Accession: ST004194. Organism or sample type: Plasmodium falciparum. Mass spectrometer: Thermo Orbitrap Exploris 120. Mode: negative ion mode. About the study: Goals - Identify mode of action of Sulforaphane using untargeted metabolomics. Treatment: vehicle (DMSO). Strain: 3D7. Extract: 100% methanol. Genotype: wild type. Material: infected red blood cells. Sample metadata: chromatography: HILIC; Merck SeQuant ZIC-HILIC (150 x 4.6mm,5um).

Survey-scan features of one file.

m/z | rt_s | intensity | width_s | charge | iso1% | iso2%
239.202 | 172 | 1.0e5 | 16 | - | - | -
728.524 | 173 | 2.1e5 | 53 | - | - | -
242.221 | 173 | 1.9e5 | 24 | - | - | -
639.512 | 173 | 1.8e5 | 54 | - | - | -
125.900 | 173 | 8.3e4 | 5 | - | - | -
281.239 | 175 | 2.3e5 | 19 | - | - | -
703.512 | 175 | 1.6e5 | 26 | - | - | -
651.521 | 175 | 1.4e5 | 37 | - | - | -
713.537 | 175 | 9.4e4 | 41 | - | - | -
898.611 | 175 | 9.4e4 | 15 | - | - | -
767.544 | 176 | 7.0e5 | 126 | - | - | -
524.300 | 176 | 2.6e5 | 28 | - | - | -
689.496 | 176 | 2.1e5 | 53 | - | - | -
600.324 | 176 | 2.0e5 | 25 | - | - | -
253.145 | 176 | 1.8e5 | 19 | - | - | -
207.103 | 176 | 1.4e5 | 12 | - | - | -
213.150 | 176 | 1.3e5 | 18 | - | - | -
209.155 | 176 | 1.2e5 | 13 | - | - | -
681.531 | 176 | 1.2e5 | 23 | - | - | -
88.285 | 176 | 1.2e5 | 87 | - | - | -
313.181 | 176 | 1.1e5 | 11 | - | - | -
793.542 | 177 | 7.3e5 | 47 | - | - | -
832.571 | 177 | 3.7e5 | 42 | - | - | -
765.568 | 177 | 3.1e5 | 43 | - | - | -
374.245 | 177 | 2.0e5 | 24 | - | - | -
820.622 | 177 | 1.8e5 | 38 | 1 | 49 | -
94.290 | 177 | 1.5e5 | 21 | - | - | -
233.155 | 177 | 1.4e5 | 31 | - | - | -
789.528 | 177 | 1.1e5 | 24 | - | - | -
830.556 | 177 | 1.0e5 | 16 | - | - | -
746.562 | 177 | 9.1e4 | 29 | - | - | -
223.134 | 177 | 8.4e4 | 6 | - | - | -
637.541 | 178 | 5.5e5 | 47 | - | - | -
187.134 | 178 | 1.5e5 | 27 | - | - | -
759.575 | 178 | 1.2e5 | 18 | - | - | -
241.145 | 178 | 1.2e5 | 32 | - | - | -
215.165 | 178 | 1.1e5 | 25 | - | - | -
193.123 | 178 | 1.0e5 | 11 | - | - | -
698.485 | 178 | 7.9e4 | 9 | - | - | -
201.150 | 179 | 2.9e5 | 17 | - | - | -
84.841 | 179 | 9.9e4 | 33 | - | - | -
238.128 | 179 | 9.0e4 | 20 | - | - | -
809.575 | 179 | 7.7e4 | 7 | - | - | -
796.562 | 180 | 3.9e5 | 44 | - | - | -
209.118 | 180 | 3.2e5 | 25 | - | - | -
597.305 | 180 | 2.7e5 | 26 | 1 | 32 | -
702.508 | 180 | 2.7e5 | 42 | - | - | -
736.532 | 180 | 1.9e5 | 34 | - | - | -
196.984 | 180 | 1.9e5 | 59 | - | - | -
824.583 | 180 | 1.4e5 | 30 | - | - | -
789.575 | 180 | 9.3e4 | 29 | - | - | -
884.539 | 180 | 8.6e4 | 8 | - | - | -
337.239 | 180 | 7.0e4 | 7 | - | - | -
317.212 | 180 | 1.6e5 | 31 | - | - | -
662.537 | 180 | 1.4e5 | 28 | - | - | -
336.327 | 181 | 2.6e5 | 49 | - | - | -
191.108 | 181 | 1.7e5 | 19 | - | - | -
172.142 | 181 | 1.7e5 | 18 | - | - | -
611.403 | 181 | 1.3e5 | 24 | - | - | -
93.020 | 181 | 1.1e5 | 10 | - | - | -
205.123 | 181 | 1.1e5 | 17 | - | - | -
217.145 | 181 | 7.7e4 | 8 | - | - | -
265.144 | 181 | 7.7e4 | 10 | - | - | -
731.543 | 181 | 7.2e4 | 11 | - | - | -
801.577 | 182 | 6.0e5 | 36 | - | - | -
283.256 | 182 | 3.1e5 | 8 | - | - | -
808.568 | 182 | 1.8e5 | 56 | - | - | -
818.595 | 182 | 1.5e5 | 37 | - | - | -
281.140 | 182 | 1.4e5 | 29 | - | - | -
827.593 | 182 | 1.3e5 | 34 | - | - | -
466.308 | 182 | 1.0e5 | 10 | - | - | -
189.132 | 182 | 8.6e4 | 27 | - | - | -
579.511 | 182 | 8.6e4 | 5 | - | - | -
157.087 | 182 | 7.9e4 | 7 | - | - | -
872.602 | 183 | 3.9e5 | 47 | - | - | -
791.592 | 183 | 2.0e5 | 71 | - | - | -
571.289 | 183 | 1.8e5 | 21 | - | - | -
500.278 | 183 | 1.7e5 | 23 | - | - | -
752.552 | 183 | 1.3e5 | 53 | - | - | -
169.123 | 183 | 9.5e4 | 13 | - | - | -
749.546 | 183 | 8.7e4 | 6 | - | - | -
76.970 | 183 | 7.4e4 | 8 | - | - | -
132.929 | 184 | 1.6e5 | 49 | - | - | -
616.472 | 184 | 1.6e5 | 41 | 1 | 44 | -
130.087 | 184 | 7.7e4 | 9 | - | - | -
565.540 | 184 | 7.1e4 | 8 | - | - | -
211.134 | 185 | 1.3e5 | 26 | - | - | -
820.530 | 185 | 1.1e5 | 7 | - | - | -
205.160 | 186 | 4.6e5 | 44 | - | - | -
582.342 | 186 | 2.0e5 | 28 | 1 | 47 | -
226.181 | 186 | 1.5e5 | 19 | - | - | -
115.040 | 186 | 1.1e5 | 176 | - | - | -
157.128 | 186 | 9.9e4 | 5 | - | - | -
171.066 | 186 | 9.7e4 | 34 | - | - | -
419.257 | 186 | 9.2e4 | 36 | - | - | -
254.103 | 186 | 7.4e4 | 10 | - | - | -
830.556 | 186 | 7.1e4 | 12 | - | - | -
835.590 | 187 | 4.5e5 | 152 | 1 | 34 | -
79.391 | 187 | 1.3e5 | 48 | - | - | -
580.326 | 187 | 7.3e4 | 15 | - | - | -
